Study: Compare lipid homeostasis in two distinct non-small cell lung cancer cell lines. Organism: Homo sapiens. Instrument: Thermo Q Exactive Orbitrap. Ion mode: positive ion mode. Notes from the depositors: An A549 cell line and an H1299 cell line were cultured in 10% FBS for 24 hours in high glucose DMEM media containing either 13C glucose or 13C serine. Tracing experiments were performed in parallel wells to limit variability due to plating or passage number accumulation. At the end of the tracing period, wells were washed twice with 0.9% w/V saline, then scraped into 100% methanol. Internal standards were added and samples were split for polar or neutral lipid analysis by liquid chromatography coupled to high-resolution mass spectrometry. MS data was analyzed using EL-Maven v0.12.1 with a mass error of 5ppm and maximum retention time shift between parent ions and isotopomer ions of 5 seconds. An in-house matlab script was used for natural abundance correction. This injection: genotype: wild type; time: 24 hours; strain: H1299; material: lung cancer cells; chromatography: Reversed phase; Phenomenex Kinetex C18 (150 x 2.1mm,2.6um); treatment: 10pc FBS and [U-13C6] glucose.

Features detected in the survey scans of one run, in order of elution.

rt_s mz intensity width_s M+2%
793 769.585 2.4e6 5 -
793 777.611 1.1e6 5 -
793 660.614 4.9e5 25 -
793 853.655 3.3e5 4 -
793 849.641 3.1e6 6 38
793 841.615 3.0e6 6 -
793 695.569 2.7e6 5 -
793 707.609 2.3e6 6 75
793 700.587 2.2e6 5 -
793 854.567 2.2e6 5 16
793 698.580 1.4e6 6 -
793 776.608 4.8e5 4 -
794 701.590 2.9e6 5 -
794 711.622 2.0e6 6 91
794 857.575 1.8e6 5 20
794 715.636 1.6e6 6 71
794 719.649 7.0e5 5 35
794 885.610 6.2e5 12 -
794 822.592 4.9e5 18 -
794 892.606 4.1e5 14 -
794 702.593 3.0e6 5 -
794 699.583 1.6e6 6 -
794 770.570 9.4e5 4 -
794 799.569 9.1e5 5 -
794 807.595 5.6e5 5 -
794 815.530 5.1e5 5 -
794 1566.146 3.8e5 4 -
795 802.578 1.3e6 6 -
795 801.576 1.3e6 5 -
795 696.573 1.3e6 5 -
795 800.572 1.2e6 5 -
795 697.576 1.0e6 5 -
795 812.521 7.9e5 5 -
795 826.622 6.3e5 7 -
795 710.592 4.7e5 5 -
795 657.581 3.7e5 5 -
795 803.581 1.4e6 5 83
795 882.600 1.1e6 6 37
795 522.597 8.3e5 9 -
795 798.565 8.1e5 5 -
795 767.639 5.6e5 6 -
795 1644.174 5.1e5 3 -
795 865.836 3.7e5 7 -
795 727.958 3.5e5 4 -
796 1557.155 8.7e5 5 -
796 1569.158 6.8e5 7 -
796 1561.174 5.1e5 5 -
796 1623.185 5.1e5 4 71
796 1569.201 3.2e5 3 -
796 1606.206 6.2e5 6 62
796 769.645 3.7e5 4 -
796 1495.141 3.6e5 4 -
796 1628.201 3.4e5 6 -
796 660.591 3.4e5 9 -
796 1509.154 3.4e5 3 -
797 1592.163 1.1e6 4 -
797 1619.172 9.8e5 5 81
797 1533.156 8.0e5 4 -
797 1536.176 6.6e5 6 81
797 894.612 4.4e5 16 -
797 1583.211 4.3e5 6 -
797 753.543 3.4e5 4 -
797 1632.216 3.3e5 3 -
797 1493.131 3.3e5 3 -
797 873.863 3.3e5 17 -
798 708.548 8.4e5 5 -
798 1530.148 6.5e5 6 56
798 1616.164 6.3e5 5 60
798 1562.180 6.3e5 4 -
798 568.534 5.7e5 6 -
798 824.599 5.4e5 9 -
798 1553.126 5.3e5 6 -
798 628.528 5.2e5 5 -
798 805.577 4.8e5 13 -
798 1544.195 4.6e5 5 79
798 1515.107 3.4e5 2 -
798 1575.119 3.3e5 4 -
798 704.522 3.2e6 8 -
798 726.591 1.8e6 4 78
798 544.457 1.7e6 6 -
798 718.564 1.4e6 4 -
798 724.585 1.4e6 6 -
798 1595.173 1.2e6 5 72
798 722.578 1.1e6 4 -
798 1532.070 4.7e5 5 92
798 1551.120 4.5e5 7 -
798 706.528 4.3e5 9 -
798 523.600 3.7e5 14 -
799 774.565 3.2e6 6 -
799 781.589 2.9e6 6 53
799 707.531 6.6e5 7 -
799 601.486 3.4e5 16 -
799 780.586 3.3e6 7 -
799 859.605 1.4e6 9 -
799 804.574 9.7e5 15 -
799 730.605 6.5e5 5 -
799 715.593 4.0e5 8 -
799 894.933 3.3e5 13 -
800 625.519 1.4e6 6 15
800 1572.172 8.5e5 6 -
800 545.460 6.3e5 7 -
800 1550.115 5.5e5 3 -
800 1574.115 4.8e5 6 -
800 795.600 1.2e6 6 -
800 756.585 5.8e5 2 -
800 757.589 5.0e5 6 -
800 719.605 4.6e5 4 -
800 750.565 4.4e5 9 -
801 674.512 2.6e6 5 -
801 858.601 2.5e6 14 -
801 736.528 1.1e6 6 -
801 754.577 9.3e5 5 -
801 714.588 5.9e5 8 -
801 816.554 5.7e5 8 -
801 748.558 5.6e5 5 -
801 896.621 3.9e5 5 -
801 792.589 1.7e6 6 -
801 804.651 8.8e5 11 -
801 638.598 8.7e5 6 -
801 646.625 4.6e5 7 -
801 938.286 4.0e5 5 -
801 677.522 3.9e5 6 -
801 651.642 3.8e5 7 -
801 739.539 3.7e5 9 -
802 705.526 1.4e6 9 -
802 861.611 9.9e5 14 -
802 860.608 8.7e5 7 -
802 635.588 7.2e5 5 -
802 637.595 5.9e5 5 -
802 883.896 5.6e5 8 -
802 652.644 4.9e5 4 -
802 893.930 4.6e5 18 -
802 738.541 4.3e5 8 -
802 891.923 4.0e5 16 -
802 601.519 3.8e5 10 -
802 895.937 3.7e5 13 92
802 644.618 3.5e5 4 -
802 799.596 3.1e6 5 -
802 648.631 5.6e5 6 -
802 645.621 5.1e5 4 -
802 1093.890 4.6e5 8 -
802 898.628 4.0e5 5 -
802 827.627 3.9e5 13 -
802 830.590 3.8e5 7 -
802 700.573 3.7e5 5 -
802 634.585 3.6e5 4 -
803 733.625 3.2e6 6 -
803 741.653 1.6e6 5 70
803 741.639 1.2e6 5 -
803 740.650 1.2e6 4 -
803 755.541 7.5e5 4 -
803 544.589 7.0e5 5 -
803 939.287 5.3e5 5 -
803 650.638 5.1e5 6 -
803 649.635 5.0e5 5 -
803 633.582 4.7e5 7 -
803 647.628 4.4e5 7 -
803 882.893 4.3e5 20 -
803 744.649 4.1e5 4 -
803 735.632 3.2e6 6 50
803 734.628 2.8e6 5 -
803 725.599 2.3e6 6 -
803 724.596 2.2e6 5 -
803 849.651 2.1e6 9 79
803 549.556 1.7e6 5 -
803 723.660 1.4e6 5 -
803 830.635 1.1e6 9 -
803 745.652 8.1e5 4 -
803 636.591 8.0e5 6 -
803 745.666 7.9e5 6 57
803 740.557 7.2e5 7 -
803 640.604 6.6e5 5 -
803 543.585 6.1e5 5 -
803 546.596 5.6e5 4 -
803 557.583 4.7e5 5 -
803 545.593 4.6e5 4 -
803 844.596 4.0e5 9 -
803 885.903 3.9e5 15 84
804 781.615 2.9e6 6 -
804 726.602 2.8e6 6 -
804 548.553 2.7e6 5 -
804 550.559 2.6e6 5 -
804 844.634 2.1e6 6 -
804 845.638 2.1e6 6 -
804 526.529 1.8e6 5 -
804 540.576 1.3e6 4 -
804 856.582 1.1e6 4 -
804 544.539 9.7e5 5 -
804 542.582 9.2e5 6 -
804 739.632 8.7e5 5 -
804 541.579 8.0e5 4 -
804 524.522 7.8e5 5 -
804 539.572 7.7e5 5 -
804 560.593 7.4e5 5 -
804 736.609 5.8e5 6 -
804 710.592 5.5e5 6 -
804 559.590 4.9e5 5 -
804 639.601 4.3e5 5 -
804 534.555 3.2e6 5 -
804 846.641 2.3e6 5 -
